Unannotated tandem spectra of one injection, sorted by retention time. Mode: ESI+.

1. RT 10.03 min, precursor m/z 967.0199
Product m/z	Abund
494.565	100
495.296	50
495.566	49
226.949	15
826.820	13
430.917	12
909.234	12
802.654	11
479.773	10
494.683	9

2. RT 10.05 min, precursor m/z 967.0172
Product m/z	Abund
494.564	100
495.568	36
495.305	23
226.949	15
496.294	12
288.922	9
496.572	9
513.372	6
483.293	6
876.197	5

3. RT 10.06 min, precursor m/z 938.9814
Product m/z	Abund
466.531	100
467.536	37
226.947	25
468.551	9
659.134	9
458.868	9
862.261	9
362.919	9
873.789	8
886.199	8

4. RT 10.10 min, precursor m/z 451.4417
Product m/z	Abund
413.261	100
312.891	34
329.833	32
148.983	31
389.289	31
179.181	28
384.833	28
412.114	28
200.874	26
382.837	26

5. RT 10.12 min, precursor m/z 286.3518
Product m/z	Abund
284.294	100
284.328	46
155.011	25
229.972	23
269.297	23
203.038	23
186.991	22
220.933	22
239.002	22
148.929	21

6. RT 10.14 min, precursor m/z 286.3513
Product m/z	Abund
284.292	100
226.050	4
187.075	4
117.954	3
243.880	3
261.901	3
268.300	3
142.157	3
230.869	3
220.936	3

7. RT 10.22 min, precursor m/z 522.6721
Product m/z	Abund
520.576	100
270.317	96
184.886	61
271.319	53
97.115	51
388.854	45
321.865	42
320.865	39
315.902	37
270.893	35

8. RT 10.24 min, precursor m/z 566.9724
Product m/z	Abund
362.924	100
226.949	80
430.909	54
294.938	34
158.963	24
431.920	21
498.900	19
483.298	14
226.865	12
66.043	12

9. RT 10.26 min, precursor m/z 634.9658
Product m/z	Abund
226.949	100
362.925	61
430.915	61
633.410	35
498.913	27
158.963	26
631.496	13
632.495	13
465.243	12
226.913	11

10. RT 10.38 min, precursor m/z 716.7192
Product m/z	Abund
226.949	100
158.967	75
442.865	75
320.857	57
466.535	53
444.859	50
286.937	49
582.875	48
430.914	47
514.795	44

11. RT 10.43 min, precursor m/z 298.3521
Product m/z	Abund
184.887	100
252.880	53
253.818	44
122.059	34
272.880	32
137.896	29
258.273	29

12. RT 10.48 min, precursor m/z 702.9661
Product m/z	Abund
430.914	100
226.948	89
362.924	38
498.901	30
566.881	24
158.966	23
432.919	20
634.886	15
294.928	13
701.434	13

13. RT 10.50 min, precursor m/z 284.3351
Product m/z	Abund
243.882	100
163.961	75
280.804	73
266.903	70
269.253	70
178.133	64
252.143	59
174.056	58
201.136	58
204.868	58

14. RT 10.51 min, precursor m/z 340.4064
Product m/z	Abund
321.316	100
338.344	96
109.098	62
301.150	62
184.887	56
297.284	55
200.206	51
252.906	50

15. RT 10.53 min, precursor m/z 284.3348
Product m/z	Abund
125.989	100
243.882	81
112.112	76
244.143	76
219.038	75
232.879	69
126.962	68
185.998	68
115.963	66
261.907	64

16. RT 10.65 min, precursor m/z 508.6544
Product m/z	Abund
226.951	100
506.558	61
158.960	44
415.797	39
476.299	31
336.796	30
379.920	30
270.316	29
296.137	29
304.904	29

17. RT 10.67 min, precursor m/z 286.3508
Product m/z	Abund
284.294	100
279.993	11
268.299	11
269.311	9
253.849	9
123.114	8
49.976	7
111.113	7
260.079	7
266.292	7

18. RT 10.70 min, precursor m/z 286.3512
Product m/z	Abund
284.296	100
218.922	10
196.938	10
148.973	10
261.895	9
274.978	9
284.125	8
152.939	7
161.028	7
55.041	7

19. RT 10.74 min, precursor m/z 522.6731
Product m/z	Abund
520.574	100
388.852	49
270.309	46
320.860	36
226.946	29
456.833	28
271.312	28
318.867	28
184.886	26
270.278	24

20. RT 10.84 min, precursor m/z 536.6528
Product m/z	Abund
284.289	100
300.303	36
520.579	35
534.329	35
489.810	34
352.002	33
310.122	32
424.790	32
400.953	30
269.303	29

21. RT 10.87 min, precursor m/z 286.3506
Product m/z	Abund
284.295	100
182.190	64
192.798	61
246.873	51
135.142	49
273.158	49
240.081	47
171.147	45
223.179	44
245.883	41

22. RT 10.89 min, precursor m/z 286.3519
Product m/z	Abund
284.292	100
168.985	25
213.252	24
223.091	23
231.177	23
162.151	22
222.001	21
139.109	21
151.023	21
278.723	20

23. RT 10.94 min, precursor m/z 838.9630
Product m/z	Abund
226.950	100
566.885	39
702.863	28
430.908	22
158.962	18
770.838	17
634.883	16
294.936	14
362.920	13
669.403	11

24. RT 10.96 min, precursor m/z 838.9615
Product m/z	Abund
226.950	100
702.863	24
634.880	24
770.862	20
362.927	19
566.891	17
430.905	11
357.274	10
523.475	9
619.518	9

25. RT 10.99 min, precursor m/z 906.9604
Product m/z	Abund
226.950	100
430.917	24
770.842	23
566.885	20
634.873	18
702.861	18
498.901	17
568.888	14
564.260	11
278.112	11

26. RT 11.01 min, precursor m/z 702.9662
Product m/z	Abund
430.914	100
226.949	53
566.893	37
498.901	36
362.927	33
158.963	27
567.906	17
635.881	12
669.961	11
431.920	9

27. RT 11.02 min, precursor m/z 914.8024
Product m/z	Abund
226.950	100
912.662	98
305.094	70
242.919	64
857.627	64
430.910	61
845.622	49
436.460	46
858.624	44
407.189	42

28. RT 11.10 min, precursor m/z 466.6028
Product m/z	Abund
353.805	100
243.290	99
188.097	93
226.947	89
352.800	79
464.511	79
254.274	62
282.106	61
420.801	61
463.278	61

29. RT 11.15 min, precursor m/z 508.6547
Product m/z	Abund
226.947	100
256.264	98
371.172	63
256.300	58
315.230	43
439.177	43
312.177	39
506.575	38
240.259	35
492.536	35

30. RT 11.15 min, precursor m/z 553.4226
Product m/z	Abund
497.277	100
498.284	33
550.623	16
499.290	15
441.202	15
551.628	10
551.359	9
508.544	9
386.138	9
282.344	8

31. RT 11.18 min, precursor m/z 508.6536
Product m/z	Abund
506.666	100
256.310	96
226.988	83
371.231	72
440.231	69
242.975	59
218.959	56
373.046	52
252.928	49
453.868	49

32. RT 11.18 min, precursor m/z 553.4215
Product m/z	Abund
497.372	100
498.373	43
515.381	9
551.738	9
441.293	8
551.469	8
500.372	7
550.735	7
216.969	7
497.433	7

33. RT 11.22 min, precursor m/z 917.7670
Product m/z	Abund
914.672	100
226.950	96
351.110	70
857.622	60
915.683	49
333.104	39
858.621	37
745.488	33
801.536	33
407.168	25

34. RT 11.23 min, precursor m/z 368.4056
Product m/z	Abund
282.313	100
326.343	45
184.887	43
308.330	26
309.334	21
228.960	20
366.160	20
145.021	19
273.710	17
284.320	17

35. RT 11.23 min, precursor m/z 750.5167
Product m/z	Abund
709.383	100
711.386	72
712.383	63
710.383	22
226.954	18
747.564	17
711.450	16
634.446	14
430.913	12
694.344	11

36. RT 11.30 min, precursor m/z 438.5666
Product m/z	Abund
371.233	100
322.919	84
369.331	84
369.249	78
436.936	78
184.929	74
226.990	71
421.469	69
431.838	69
170.051	68

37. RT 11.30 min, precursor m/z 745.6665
Product m/z	Abund
709.518	100
710.525	40
498.992	13
635.560	10
711.518	7
472.563	6
583.016	6
158.995	6
477.443	6
675.591	6

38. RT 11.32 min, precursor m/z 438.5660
Product m/z	Abund
284.296	100
214.251	86
282.314	69
321.860	69
242.275	53
354.770	53
66.011	49
404.743	48
158.964	47
226.951	45

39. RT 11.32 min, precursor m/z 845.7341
Product m/z	Abund
279.085	100
226.948	86
786.595	67
674.461	66
297.094	63
842.656	59
785.594	52
566.874	48
561.338	44
843.647	43

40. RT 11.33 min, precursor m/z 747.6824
Product m/z	Abund
709.382	100
710.386	43
711.382	36
712.376	6
226.951	5
745.547	5
695.354	4
693.342	4
653.323	3
430.913	3

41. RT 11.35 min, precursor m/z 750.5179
Product m/z	Abund
709.380	100
711.379	54
710.382	52
712.382	23
226.948	6
693.353	5
747.574	4
694.362	4
748.574	3
709.458	3

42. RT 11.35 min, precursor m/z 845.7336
Product m/z	Abund
673.475	100
561.344	87
842.638	86
226.945	83
785.589	65
786.588	57
843.647	57
279.085	46
207.102	45
233.074	40

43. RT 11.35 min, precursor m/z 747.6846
Product m/z	Abund
709.379	100
710.383	37
711.381	28
745.551	5
694.365	4
636.448	4
226.949	3
712.385	3
693.342	3
712.398	3

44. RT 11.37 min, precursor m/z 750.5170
Product m/z	Abund
709.516	100
711.517	43
710.519	37
712.521	18
747.722	8
693.485	5
694.485	5
713.519	3
748.727	3
226.994	3

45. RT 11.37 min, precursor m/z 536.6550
Product m/z	Abund
284.352	100
336.995	90
533.934	90
130.015	74
228.265	57
504.406	57
165.192	55
200.991	55
226.996	53
352.868	52

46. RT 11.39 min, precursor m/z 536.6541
Product m/z	Abund
534.773	100
336.928	87
161.092	80
534.035	69
133.035	68
116.149	65
266.073	65
461.342	64
227.030	62
394.088	62

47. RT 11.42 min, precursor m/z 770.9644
Product m/z	Abund
227.036	100
499.091	72
567.108	59
431.081	57
635.119	38
159.023	29
363.065	28
473.256	26
417.168	19
228.040	17

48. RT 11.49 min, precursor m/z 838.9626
Product m/z	Abund
227.058	100
567.162	78
703.199	72
431.121	47
159.038	29
499.139	25
635.186	21
639.193	20
363.104	19
771.215	17

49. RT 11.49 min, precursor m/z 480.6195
Product m/z	Abund
159.041	100
352.259	85
369.369	85
343.305	81
417.431	79
429.098	77
464.733	75
478.772	75
421.401	70

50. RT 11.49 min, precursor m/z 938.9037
Product m/z	Abund
227.061	100
635.173	50
363.094	41
831.999	40
771.199	38
703.193	38
431.116	38
937.123	36
534.525	32
244.058	29

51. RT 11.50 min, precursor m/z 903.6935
Product m/z	Abund
227.060	100
431.120	61
625.562	25
363.100	21
499.137	21
771.223	21
567.162	20
703.191	19
901.100	17
159.038	16

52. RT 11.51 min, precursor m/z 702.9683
Product m/z	Abund
431.121	100
227.060	93
499.142	40
363.101	32
159.037	22
699.325	21
699.826	21
567.157	19
345.329	19
295.074	15

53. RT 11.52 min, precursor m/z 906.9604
Product m/z	Abund
227.059	100
363.101	28
771.222	25
567.163	21
635.182	18
904.004	16
703.200	14
159.043	14
339.268	13
295.080	13

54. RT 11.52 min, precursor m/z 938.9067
Product m/z	Abund
227.059	100
635.188	73
159.038	59
558.492	45
363.101	44
831.996	42
679.810	36
295.079	34
771.227	33
703.206	30

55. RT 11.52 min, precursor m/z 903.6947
Product m/z	Abund
227.060	100
635.183	32
363.100	29
431.121	29
295.080	20
538.515	19
625.565	17
159.040	15
607.545	15
805.679	14

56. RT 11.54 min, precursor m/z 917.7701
Product m/z	Abund
858.026	100
915.112	91
916.118	87
604.559	83
578.565	80
227.060	78
622.580	77
534.522	74
506.506	72
535.523	72

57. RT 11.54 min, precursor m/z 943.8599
Product m/z	Abund
227.058	100
942.000	92
941.129	71
942.163	69
558.482	44
628.551	37
305.240	36
499.135	36
719.811	36
557.478	35

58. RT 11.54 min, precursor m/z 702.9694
Product m/z	Abund
431.123	100
227.059	86
363.105	47
159.040	31
499.144	20
345.328	15
295.082	11
401.417	10
432.124	10
699.816	9

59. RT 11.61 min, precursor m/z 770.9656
Product m/z	Abund
227.059	100
431.125	64
499.143	35
363.103	32
567.158	29
473.304	26
159.038	24
635.173	18
703.195	18
417.204	18

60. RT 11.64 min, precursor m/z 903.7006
Product m/z	Abund
227.059	100
431.119	33
363.101	24
771.228	24
635.186	21
703.212	20
538.508	17
567.154	16
295.074	10
704.185	10

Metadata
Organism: Cyanobacteria
MS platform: maXis
Preparation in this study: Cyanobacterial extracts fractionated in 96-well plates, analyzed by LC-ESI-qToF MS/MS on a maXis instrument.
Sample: method: LC-ESI-qToF MS/MS, maXis
Dataset: Cyanobacteria
Repository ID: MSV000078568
